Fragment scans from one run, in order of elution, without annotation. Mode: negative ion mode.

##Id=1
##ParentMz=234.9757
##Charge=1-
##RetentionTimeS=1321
mz | Relative intensity [%]
59.0133 | 100
131.9728 | 9
175.9628 | 6

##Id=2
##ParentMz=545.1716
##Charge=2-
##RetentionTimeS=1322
mz | Relative intensity [%]
85.0293 | 16
89.0243 | 74
95.0139 | 6
101.0244 | 59
113.0245 | 100
119.0350 | 57
125.0245 | 33
131.0351 | 10
143.0350 | 16
159.0299 | 5
161.0457 | 56
173.0456 | 5
179.0562 | 31
221.0668 | 29
323.0983 | 8
383.1198 | 69
384.1236 | 6
545.1718 | 22

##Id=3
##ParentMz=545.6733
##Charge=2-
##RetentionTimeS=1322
mz | Relative intensity [%]
85.0293 | 14
89.0243 | 67
95.0137 | 7
97.0294 | 6
101.0244 | 69
113.0245 | 100
114.0277 | 7
119.0350 | 49
125.0245 | 37
131.0350 | 9
143.0351 | 15
161.0457 | 60
162.0491 | 6
179.0563 | 30
221.0668 | 27
323.0985 | 7
383.1200 | 49
384.1223 | 12

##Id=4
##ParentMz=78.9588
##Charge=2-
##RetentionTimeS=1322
mz | Relative intensity [%]
78.9588 | 100

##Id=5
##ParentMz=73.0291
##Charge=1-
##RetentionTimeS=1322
mz | Relative intensity [%]
62.9342 | 1
66.0885 | 1
70.0218 | 1
73.0291 | 100

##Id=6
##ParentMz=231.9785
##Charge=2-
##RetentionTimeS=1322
mz | Relative intensity [%]
59.0133 | 100
187.9886 | 9

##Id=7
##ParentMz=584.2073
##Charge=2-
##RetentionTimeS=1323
mz | Relative intensity [%]
89.0243 | 30
96.0091 | 36
99.0564 | 15
101.0245 | 54
113.0245 | 10
113.0357 | 47
119.0350 | 35
125.0245 | 17
137.0358 | 9
161.0456 | 14
179.0465 | 44
179.0563 | 41
196.0730 | 100
197.0569 | 6
214.0835 | 67
221.0668 | 39
383.1191 | 20
586.1996 | 7

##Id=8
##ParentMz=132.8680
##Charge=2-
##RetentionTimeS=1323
mz | Relative intensity [%]
71.0135 | 41
72.9928 | 10
89.0243 | 8
115.0037 | 100
132.8680 | 43

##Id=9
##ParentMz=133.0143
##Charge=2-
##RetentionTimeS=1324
mz | Relative intensity [%]
71.0134 | 42
72.9927 | 9
89.0243 | 8
115.0037 | 100
133.0143 | 47

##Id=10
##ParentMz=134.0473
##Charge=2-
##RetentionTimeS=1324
mz | Relative intensity [%]
69.3409 | 1
71.0134 | 1
72.0168 | 2
75.2697 | 1
76.2677 | 1
82.7398 | 1
88.6429 | 1
107.0364 | 7
116.0071 | 10
134.0473 | 100
137.0116 | 1
154.5684 | 1

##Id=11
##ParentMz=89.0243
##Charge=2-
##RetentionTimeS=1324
mz | Relative intensity [%]
50.9975 | 2
55.4513 | 2
59.0132 | 9
60.9926 | 2
71.0134 | 3
72.2085 | 2
72.4829 | 2
79.2053 | 2
80.4866 | 2
89.0243 | 100
91.6331 | 4
100.3285 | 2

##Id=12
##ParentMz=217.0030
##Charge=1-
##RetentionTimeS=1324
mz | Relative intensity [%]
59.0133 | 100
78.9587 | 3
96.9696 | 13
174.9926 | 47
217.0033 | 9

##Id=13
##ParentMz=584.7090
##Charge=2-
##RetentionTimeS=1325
mz | Relative intensity [%]
89.0243 | 33
91.6322 | 5
96.0091 | 34
99.0564 | 11
101.0245 | 35
113.0245 | 18
113.0358 | 39
119.0351 | 30
125.0246 | 13
137.0356 | 10
143.0351 | 6
161.0459 | 11
179.0467 | 36
179.0554 | 27
196.0730 | 100
214.0836 | 52
221.0668 | 30
383.1198 | 14

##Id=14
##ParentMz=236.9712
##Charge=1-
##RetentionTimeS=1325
mz | Relative intensity [%]
59.0133 | 100
79.9570 | 4
133.9682 | 11
177.9581 | 8
194.9817 | 6

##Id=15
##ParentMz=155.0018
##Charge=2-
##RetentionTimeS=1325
mz | Relative intensity [%]
59.0133 | 11
60.2331 | 8
73.1132 | 8
78.9588 | 53
87.8653 | 9
91.6324 | 9
94.0491 | 14
96.9696 | 100
101.5964 | 9
102.3495 | 9
111.0761 | 8
111.0818 | 8
113.0610 | 10
128.9130 | 8
134.8819 | 9
136.9176 | 12
138.0394 | 34
172.9578 | 9

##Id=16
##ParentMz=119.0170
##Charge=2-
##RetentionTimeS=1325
mz | Relative intensity [%]
60.9745 | 1
67.1396 | 1
73.0293 | 1
75.7212 | 1
76.9697 | 35
82.8300 | 1
94.9806 | 13
101.0065 | 2
112.5326 | 1
119.0171 | 100
123.9481 | 1
137.0275 | 1

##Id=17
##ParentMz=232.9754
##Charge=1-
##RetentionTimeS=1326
mz | Relative intensity [%]
59.0133 | 100
188.9857 | 6

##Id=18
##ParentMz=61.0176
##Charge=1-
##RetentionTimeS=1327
mz | Relative intensity [%]
61.0176 | 100

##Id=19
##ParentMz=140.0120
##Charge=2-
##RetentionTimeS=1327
mz | Relative intensity [%]
59.0133 | 3
78.9588 | 100
140.0120 | 9

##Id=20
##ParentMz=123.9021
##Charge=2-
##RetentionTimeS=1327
mz | Relative intensity [%]
56.5367 | 1
80.0501 | 1
80.9651 | 1
89.9895 | 1
95.1602 | 1
107.5813 | 1
107.6140 | 1
111.1396 | 1
123.9021 | 100
138.2920 | 1

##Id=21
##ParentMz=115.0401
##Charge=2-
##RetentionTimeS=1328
mz | Relative intensity [%]
51.4707 | 2
53.9107 | 2
58.1685 | 3
58.2162 | 2
59.0132 | 18
62.9747 | 2
71.0135 | 35
71.0498 | 100
71.4426 | 3
73.0404 | 3
90.4702 | 2
97.0295 | 12
106.4490 | 3
107.8125 | 3
115.0401 | 71
128.6614 | 3

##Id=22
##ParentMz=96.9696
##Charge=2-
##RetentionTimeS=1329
mz | Relative intensity [%]
78.9588 | 100
96.9696 | 22

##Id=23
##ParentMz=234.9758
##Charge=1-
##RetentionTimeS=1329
mz | Relative intensity [%]
59.0133 | 100
131.9727 | 9
175.9625 | 7

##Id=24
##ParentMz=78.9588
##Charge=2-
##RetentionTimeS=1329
mz | Relative intensity [%]
78.9588 | 100

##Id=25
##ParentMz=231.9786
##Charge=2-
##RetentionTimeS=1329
mz | Relative intensity [%]
59.0133 | 100
187.9890 | 9

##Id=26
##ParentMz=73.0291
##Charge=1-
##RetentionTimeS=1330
mz | Relative intensity [%]
58.0428 | 1
73.0291 | 100

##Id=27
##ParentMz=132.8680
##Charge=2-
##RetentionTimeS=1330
mz | Relative intensity [%]
71.0134 | 42
72.9927 | 8
89.0243 | 7
91.6321 | 3
115.0037 | 100
132.8679 | 61

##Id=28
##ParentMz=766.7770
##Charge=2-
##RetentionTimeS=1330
mz | Relative intensity [%]
113.0357 | 39
125.0246 | 15
179.0462 | 55
179.0561 | 29
196.0729 | 100
202.0723 | 12
214.0836 | 45
244.0832 | 10
262.0934 | 10
307.8191 | 8
364.1248 | 8
424.1469 | 34
433.4206 | 9
586.1971 | 9
747.4883 | 8
913.1495 | 9
980.9797 | 8
982.1290 | 9

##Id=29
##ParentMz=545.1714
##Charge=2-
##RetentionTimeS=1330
mz | Relative intensity [%]
80.3829 | 47
89.0243 | 99
90.6318 | 64
119.0351 | 63
124.5703 | 68
125.0245 | 71
131.4445 | 63
132.7173 | 57
161.0455 | 100
174.1039 | 63
185.5277 | 66
194.4012 | 64
194.5833 | 58
223.1410 | 64
260.3316 | 63
374.9963 | 61
832.1882 | 84
1020.6685 | 75

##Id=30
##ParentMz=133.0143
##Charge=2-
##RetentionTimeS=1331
mz | Relative intensity [%]
71.0135 | 43
72.9927 | 9
89.0243 | 7
115.0037 | 100
133.0144 | 46

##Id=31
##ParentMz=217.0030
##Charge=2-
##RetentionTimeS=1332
mz | Relative intensity [%]
59.0133 | 100
78.9587 | 8
96.9696 | 16
174.9927 | 40
217.0031 | 10

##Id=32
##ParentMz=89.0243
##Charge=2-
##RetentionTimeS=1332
mz | Relative intensity [%]
51.3024 | 2
51.6760 | 2
52.4551 | 2
56.3110 | 2
58.0824 | 2
59.0132 | 10
60.9925 | 3
62.7332 | 2
63.1516 | 2
70.5699 | 2
71.0134 | 3
71.4467 | 2
75.3737 | 2
77.6936 | 2
84.1143 | 2
89.0243 | 100
91.6321 | 3
91.6344 | 4

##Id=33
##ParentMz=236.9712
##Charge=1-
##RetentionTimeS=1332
mz | Relative intensity [%]
59.0133 | 100
78.9588 | 3
133.9682 | 11
177.9582 | 7

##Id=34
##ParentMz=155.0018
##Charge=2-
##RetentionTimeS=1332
mz | Relative intensity [%]
59.0132 | 10
62.5278 | 7
71.2828 | 6
78.9587 | 38
96.9696 | 100
97.7035 | 6
111.0760 | 6
111.0815 | 10
127.1294 | 7
129.5303 | 6
129.7603 | 6
132.4518 | 7
136.1638 | 6
136.9180 | 8
137.0547 | 7
138.0392 | 7
156.8953 | 6
174.7830 | 6

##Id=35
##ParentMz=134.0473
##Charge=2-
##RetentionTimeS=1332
mz | Relative intensity [%]
61.8926 | 1
62.0017 | 1
70.3526 | 1
72.0168 | 2
82.4041 | 1
82.8894 | 1
92.3632 | 1
96.3702 | 1
107.0251 | 1
107.0364 | 7
109.8172 | 1
116.0070 | 12
116.7799 | 1
124.2476 | 1
125.0126 | 1
127.5806 | 1
134.0473 | 100
152.8156 | 1

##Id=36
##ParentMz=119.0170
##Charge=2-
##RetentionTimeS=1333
mz | Relative intensity [%]
60.9746 | 1
66.2658 | 1
74.5878 | 1
76.9697 | 36
78.9587 | 1
80.8204 | 1
84.2940 | 1
87.7857 | 1
93.9144 | 1
94.9806 | 10
101.0063 | 5
106.9737 | 1
115.3269 | 1
117.0016 | 2
119.0170 | 100
120.5233 | 1

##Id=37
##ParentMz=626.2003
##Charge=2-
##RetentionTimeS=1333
mz | Relative intensity [%]
89.0243 | 49
101.0244 | 49
113.0245 | 41
119.0351 | 52
125.0245 | 53
131.0353 | 23
159.0296 | 22
161.0457 | 60
179.0562 | 100
221.0669 | 82
383.1194 | 9
409.8076 | 9
545.1709 | 26
699.6498 | 8
707.2265 | 30
802.6340 | 10
870.9911 | 9
1026.0076 | 9

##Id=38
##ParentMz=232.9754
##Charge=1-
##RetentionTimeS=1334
mz | Relative intensity [%]
59.0133 | 100
188.9856 | 6

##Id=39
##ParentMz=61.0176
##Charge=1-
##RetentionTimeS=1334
mz | Relative intensity [%]
60.9926 | 1
61.0176 | 100

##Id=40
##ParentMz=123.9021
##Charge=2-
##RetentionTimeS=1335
mz | Relative intensity [%]
82.0410 | 1
105.3635 | 1
123.9021 | 100

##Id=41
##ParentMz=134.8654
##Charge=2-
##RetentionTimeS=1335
mz | Relative intensity [%]
65.9980 | 1
75.0084 | 2
91.0553 | 1
117.0078 | 1
134.8655 | 100

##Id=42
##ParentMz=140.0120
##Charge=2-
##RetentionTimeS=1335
mz | Relative intensity [%]
59.0133 | 3
78.9588 | 100
140.0119 | 10

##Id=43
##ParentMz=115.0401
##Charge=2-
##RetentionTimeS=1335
mz | Relative intensity [%]
58.7955 | 2
59.0132 | 19
71.0135 | 32
71.0498 | 100
73.0168 | 2
73.0403 | 5
73.8053 | 3
75.2018 | 2
78.7282 | 2
85.8651 | 3
97.0294 | 12
97.5777 | 2
112.7105 | 2
115.0401 | 58
125.1478 | 3
126.6496 | 3

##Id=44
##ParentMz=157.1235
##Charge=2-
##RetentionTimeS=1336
mz | Relative intensity [%]
50.9702 | 1
55.9595 | 1
59.0133 | 6
64.4400 | 1
68.8520 | 1
78.9587 | 1
96.9696 | 6
97.0658 | 7
100.5577 | 1
109.8877 | 1
112.9224 | 5
113.0610 | 1
113.0972 | 3
125.7115 | 1
139.0765 | 3
143.1193 | 1
157.1235 | 100
174.7610 | 1

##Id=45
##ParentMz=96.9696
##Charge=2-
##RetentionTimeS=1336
mz | Relative intensity [%]
78.9588 | 100
96.9696 | 22

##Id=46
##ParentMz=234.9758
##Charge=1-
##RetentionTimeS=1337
mz | Relative intensity [%]
59.0133 | 100
130.9651 | 2
131.9728 | 9
175.9626 | 6

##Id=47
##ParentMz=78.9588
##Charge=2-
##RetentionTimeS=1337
mz | Relative intensity [%]
78.9588 | 100

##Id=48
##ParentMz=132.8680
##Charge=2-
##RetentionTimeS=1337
mz | Relative intensity [%]
71.0134 | 41
72.9927 | 10
89.0243 | 7
115.0037 | 100
132.8680 | 60

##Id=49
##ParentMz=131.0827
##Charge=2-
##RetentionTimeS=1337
mz | Relative intensity [%]
83.0612 | 1
85.0768 | 1
87.0085 | 1
87.0449 | 3
91.6320 | 1
113.0720 | 1
131.0827 | 100

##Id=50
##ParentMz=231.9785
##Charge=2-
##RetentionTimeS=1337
mz | Relative intensity [%]
59.0133 | 100
187.9890 | 8

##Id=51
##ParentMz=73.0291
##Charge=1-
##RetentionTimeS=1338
mz | Relative intensity [%]
55.8581 | 1
62.0366 | 1
63.2827 | 1
70.8940 | 1
73.0291 | 100

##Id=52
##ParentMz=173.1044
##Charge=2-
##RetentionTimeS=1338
mz | Relative intensity [%]
131.0827 | 100
154.9475 | 7
156.0780 | 4
173.1045 | 8

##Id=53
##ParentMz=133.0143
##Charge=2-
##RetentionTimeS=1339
mz | Relative intensity [%]
71.0135 | 43
72.9927 | 11
89.0243 | 9
115.0037 | 100
133.0144 | 50

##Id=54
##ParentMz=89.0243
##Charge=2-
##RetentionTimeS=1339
mz | Relative intensity [%]
59.0093 | 2
59.0132 | 11
60.9926 | 4
61.8130 | 2
65.8301 | 2
71.0135 | 4
89.0243 | 100
91.6338 | 4
92.8706 | 2
93.9239 | 2
108.6339 | 2

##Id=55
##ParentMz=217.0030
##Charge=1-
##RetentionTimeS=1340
mz | Relative intensity [%]
59.0133 | 100
78.9587 | 9
96.9696 | 23
174.9926 | 47
217.0031 | 9

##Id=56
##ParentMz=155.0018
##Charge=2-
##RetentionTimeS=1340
mz | Relative intensity [%]
58.9530 | 8
65.6427 | 8
72.1233 | 8
78.9588 | 40
91.6323 | 61
94.0490 | 29
96.9696 | 100
104.2920 | 10
110.0442 | 8
111.0815 | 9
111.3123 | 8
111.8822 | 8
113.0613 | 8
134.7080 | 8
136.9178 | 12
137.0610 | 8
138.0391 | 18
161.6162 | 8

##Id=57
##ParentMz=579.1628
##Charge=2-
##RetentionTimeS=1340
mz | Relative intensity [%]
96.9696 | 25
140.0119 | 10
180.9848 | 6
192.0520 | 6
227.0442 | 9
514.1252 | 44
527.2797 | 6
548.6352 | 11
579.1641 | 59
581.7496 | 7
739.3954 | 7
787.2372 | 7
788.2576 | 7
888.2416 | 11
949.2967 | 100
950.3029 | 21
1060.6318 | 7
1128.4647 | 7

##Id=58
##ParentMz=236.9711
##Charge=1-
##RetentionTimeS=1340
mz | Relative intensity [%]
59.0133 | 100
79.9571 | 4
133.9683 | 10
177.9581 | 5
194.9817 | 3

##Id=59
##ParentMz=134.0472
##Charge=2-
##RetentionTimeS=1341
mz | Relative intensity [%]
59.6794 | 1
65.9981 | 1
69.5931 | 1
71.0134 | 1
72.0169 | 7
72.9926 | 1
81.9572 | 1
85.9633 | 1
92.0254 | 2
99.5859 | 1
107.0250 | 1
107.0364 | 6
107.7742 | 1
108.5342 | 1
116.0071 | 21
124.6357 | 1
134.0473 | 100

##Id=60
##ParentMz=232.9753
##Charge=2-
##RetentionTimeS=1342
mz | Relative intensity [%]
59.0133 | 100
188.9858 | 6

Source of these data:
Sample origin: Mus musculus
MS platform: Thermo Exactive Plus Orbitrap
Time: 9 h
Method: HILIC, negative mode
Genotype: wild type
Treatment: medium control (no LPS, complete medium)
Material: bone marrow-derived macrophages
This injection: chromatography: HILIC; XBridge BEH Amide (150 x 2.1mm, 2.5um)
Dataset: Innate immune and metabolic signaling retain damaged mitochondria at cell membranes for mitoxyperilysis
